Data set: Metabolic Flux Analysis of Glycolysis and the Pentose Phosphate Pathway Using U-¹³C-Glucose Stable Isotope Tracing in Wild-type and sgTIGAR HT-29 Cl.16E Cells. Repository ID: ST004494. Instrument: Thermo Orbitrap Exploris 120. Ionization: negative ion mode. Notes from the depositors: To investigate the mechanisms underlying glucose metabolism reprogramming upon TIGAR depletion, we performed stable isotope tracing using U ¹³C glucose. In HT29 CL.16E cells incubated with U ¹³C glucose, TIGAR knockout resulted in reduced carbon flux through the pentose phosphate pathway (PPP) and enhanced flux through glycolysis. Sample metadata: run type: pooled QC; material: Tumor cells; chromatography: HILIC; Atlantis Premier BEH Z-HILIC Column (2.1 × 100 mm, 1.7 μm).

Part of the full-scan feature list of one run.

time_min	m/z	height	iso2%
3.94	83.0251	2.1e5	-
3.94	752.8401	2.0e5	-
3.95	203.0231	1.9e5	-
3.95	654.8633	2.1e5	-
3.96	159.9654	4.7e5	-
3.97	219.0025	2.1e5	-
3.97	85.0043	4.6e5	-
3.97	206.0670	2.0e5	-
3.99	237.0915	5.1e5	-
3.99	85.0043	4.7e5	-
3.99	116.0717	4.3e5	-
3.99	143.9915	3.0e5	-
4.00	116.9725	3.5e5	-
4.01	162.9399	2.9e5	-
4.01	74.0248	7.0e5	-
4.01	172.9579	2.1e5	-
4.02	85.0043	4.3e5	-
4.02	203.0285	4.3e5	-
4.03	154.9474	3.1e5	-
4.04	74.0248	6.9e5	-
4.04	75.0088	4.6e5	-
4.04	116.0717	4.0e5	-
4.04	128.0354	1.7e6	-
4.04	231.0025	5.0e5	8
4.04	131.0543	3.0e5	-
4.05	215.0286	1.4e6	-
4.05	149.0456	9.5e5	-
4.05	228.0280	3.6e5	-
4.05	299.0651	2.4e5	-
4.05	212.0540	8.7e5	-
4.05	283.0912	3.9e5	-
4.05	117.0193	3.1e5	-
4.05	188.0096	2.7e5	-
4.05	271.0912	2.2e5	-
4.06	128.0354	1.5e6	-
4.06	143.9914	3.5e5	-
4.06	182.0571	1.8e5	-
4.07	305.0231	1.9e5	-
4.08	146.9660	7.0e5	-
4.08	134.0473	2.9e5	-
4.08	154.9474	2.1e5	-
4.08	119.9470	1.9e5	-
4.09	217.0030	5.2e5	-
4.09	220.0075	1.1e6	-
4.09	79.9573	2.2e5	-
4.10	167.0211	6.4e5	-
4.10	224.9589	4.7e5	-
4.10	300.0395	4.3e5	-
4.10	293.0491	1.8e5	-
4.10	282.0265	1.1e6	-
4.10	74.0248	8.7e5	-
4.10	265.0476	2.6e5	-
4.10	298.0005	2.4e5	-
4.10	215.0398	2.2e5	-
4.10	112.9856	3.2e5	-
4.11	117.0194	9.5e5	-
4.11	130.0622	8.5e5	-
4.11	293.0328	6.5e5	-
4.11	137.0341	3.3e5	-
4.11	164.0717	2.9e5	-
4.11	139.0433	2.2e5	-
4.11	743.9417	2.0e5	-
4.11	72.9931	1.9e5	-
4.11	217.9524	4.4e5	-
4.11	574.9634	3.0e5	-
4.11	449.9485	1.9e5	-
4.11	194.9058	1.8e5	-
4.12	149.0456	8.4e5	-
4.12	537.0073	4.9e5	-
4.12	596.9450	4.0e5	-
4.12	279.0530	7.4e5	-
4.12	136.8917	6.3e5	-
4.12	374.0367	3.9e5	-
4.12	411.9926	3.8e5	-
4.12	105.0193	3.4e5	-
4.12	505.1063	3.0e5	-
4.12	190.0721	2.8e5	-
4.12	288.9741	2.7e5	-
4.12	809.0182	2.7e5	-
4.12	158.9391	2.7e5	-
4.12	630.1211	2.6e5	-
4.12	253.1445	2.5e5	-
4.12	749.0803	2.4e5	-
4.12	755.1354	2.4e5	-
4.12	278.0566	2.3e5	-
4.12	185.0932	2.2e5	-
4.12	135.8948	2.2e5	-
4.12	251.0179	2.0e5	-
4.12	197.1547	1.9e5	-
4.12	101.0608	1.9e5	-
4.13	499.0514	7.3e5	-
4.13	558.9892	7.0e5	-
4.13	521.0332	5.8e5	-
4.13	131.0350	4.9e5	-
4.13	396.0185	4.4e5	-
4.13	133.0143	4.2e5	-
4.13	771.0627	3.0e5	-
4.13	455.1213	2.0e5	-
4.13	191.0197	1.8e5	-
4.13	580.9712	6.0e5	-
4.13	116.9286	5.4e5	-
4.13	433.9746	5.1e5	-
4.13	543.0152	4.9e5	-
4.13	92.0345	3.7e5	-
4.13	81.9531	2.5e5	-
4.13	727.9676	2.0e5	-
4.13	80.9652	1.8e5	-
4.13	298.1296	1.8e5	-
4.14	125.0068	1.8e6	-
4.14	418.0006	1.3e6	-
4.14	424.0555	7.8e5	-
4.14	374.0939	7.4e5	-
4.14	179.0561	4.1e5	-
4.14	419.9964	2.6e5	-
4.14	272.0030	2.5e5	-
4.14	440.0292	2.2e5	-
4.14	119.9761	2.0e5	-
4.14	593.0806	1.9e5	-
4.14	114.0561	9.4e5	-
4.14	130.0874	7.7e5	-
4.14	125.0045	7.2e5	-
4.14	311.0983	7.0e5	-
4.14	116.0717	5.3e5	-
4.14	89.0374	4.9e5	-
4.14	85.0043	4.1e5	-
4.14	134.0472	3.0e5	-
4.14	711.9929	2.5e5	-
4.15	112.0517	1.3e6	-
4.15	161.0456	1.1e6	-
4.15	113.0244	6.6e5	-
4.15	181.9660	6.3e5	-
4.15	119.0170	4.2e5	-
4.15	188.0208	3.5e5	-
4.15	359.0619	2.9e5	-
4.15	475.0896	1.4e6	-
4.15	131.0656	3.7e5	-
4.15	294.0683	1.8e6	-
4.15	862.0349	1.8e6	-
4.15	557.0928	1.2e6	-
4.15	639.0956	1.0e6	-
4.15	950.0925	9.6e5	-
4.15	143.9914	4.9e5	-
4.16	387.0090	1.8e6	-
4.16	118.9695	1.5e6	-
4.16	282.9757	1.2e6	-
4.16	850.0243	5.0e5	-
4.16	373.0105	1.4e6	-
4.16	387.0392	1.1e6	-
4.16	305.0323	1.1e6	-
4.16	124.0017	1.0e6	-
4.16	937.0028	8.0e5	-
4.17	551.0569	1.6e6	-
4.17	537.0167	1.5e6	-
4.17	633.0640	1.4e6	-
4.17	619.0194	1.6e6	-
4.17	305.0073	7.4e5	-
4.18	305.0132	1.8e6	-
4.18	751.1093	1.7e6	-
4.18	669.1066	1.6e6	-
4.18	1031.5667	1.6e6	-
4.18	198.9755	1.6e6	-
4.18	469.0503	1.6e6	-
4.18	341.0943	1.1e6	-
4.18	990.5646	1.1e6	-
4.18	833.1134	9.9e5	-
4.18	982.0401	5.8e5	-
4.18	469.0072	1.8e6	-
4.18	854.9998	1.3e6	-
4.18	610.9878	1.2e6	-
4.18	76.8973	9.5e5	-
4.18	470.0439	9.3e5	-
4.18	86.0089	8.8e5	-
4.18	986.0124	8.8e5	-
4.18	178.7611	5.1e5	-
4.19	701.0225	1.3e6	-
4.19	607.2418	1.2e6	-
4.19	1014.5299	9.0e5	-
4.19	97.7838	6.1e5	-
4.19	1043.5518	1.4e6	-
4.19	949.5635	1.3e6	-
4.19	470.0215	1.1e6	-
4.19	99.0064	7.1e5	-
4.19	117.2580	7.0e5	-
4.19	88.6722	1.0e6	-
4.19	96.7570	8.7e5	-
4.19	530.0713	8.5e5	-
4.20	904.0086	1.6e6	-
4.20	203.0740	1.4e6	-
4.20	964.0553	8.1e5	-
4.20	882.0525	7.7e5	-
4.20	137.7589	6.7e5	-
4.20	455.0135	1.8e6	-
4.20	200.0570	9.4e5	-
4.21	1003.5522	1.2e6	-
4.21	607.2284	1.0e6	-
4.21	740.0027	1.5e6	-
4.22	291.0074	1.6e6	-
4.22	76.2561	8.7e5	-
4.22	388.0210	7.2e5	-
4.22	158.2599	6.6e5	-
